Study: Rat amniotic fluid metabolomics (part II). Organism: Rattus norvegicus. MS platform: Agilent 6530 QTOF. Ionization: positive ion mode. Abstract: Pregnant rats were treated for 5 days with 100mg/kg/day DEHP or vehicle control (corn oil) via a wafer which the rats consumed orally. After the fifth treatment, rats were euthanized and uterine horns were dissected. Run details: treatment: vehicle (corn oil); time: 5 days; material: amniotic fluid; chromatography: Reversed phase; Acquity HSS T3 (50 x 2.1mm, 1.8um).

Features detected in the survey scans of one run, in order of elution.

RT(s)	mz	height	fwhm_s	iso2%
1652	143.028	2.8e3	11	-
1652	318.948	1.8e3	25	-
1653	146.958	2.6e3	39	-
1654	669.555	4.9e3	55	-
1654	267.164	1.7e3	13	-
1654	305.020	2.2e3	5	-
1655	229.942	2.9e3	26	-
1655	167.064	6.0e3	158	-
1656	117.959	2.2e3	8	-
1657	128.977	2.2e3	4	-
1657	853.726	2.2e3	8	-
1657	214.983	2.1e3	4	-
1657	100.962	1.9e3	35	-
1657	151.036	1.8e3	68	-
1657	290.933	2.1e3	16	-
1657	170.986	1.7e3	4	-
1658	182.969	3.7e3	8	-
1658	97.968	1.7e3	10	-
1659	146.957	2.2e3	41	-
1659	229.944	2.6e3	6	-
1659	252.129	2.0e3	40	-
1659	239.149	1.8e3	14	-
1660	902.737	8.5e3	63	-
1660	305.015	2.4e3	7	-
1660	214.988	2.2e3	8	-
1660	170.990	2.0e3	7	-
1660	876.715	8.0e3	80	-
1660	205.988	2.1e3	59	-
1662	167.066	6.1e3	5	-
1662	128.981	2.4e3	8	-
1662	201.011	1.8e3	8	-
1663	295.196	3.0e3	8	-
1664	133.972	2.0e3	5	-
1664	290.931	1.9e3	8	-
1664	338.342	1.7e3	36	-
1665	147.953	3.2e3	5	-
1666	619.528	8.1e3	7	-
1668	815.699	7.8e3	11	19
1669	837.683	2.9e3	10	-
1669	144.979	4.4e3	60	-
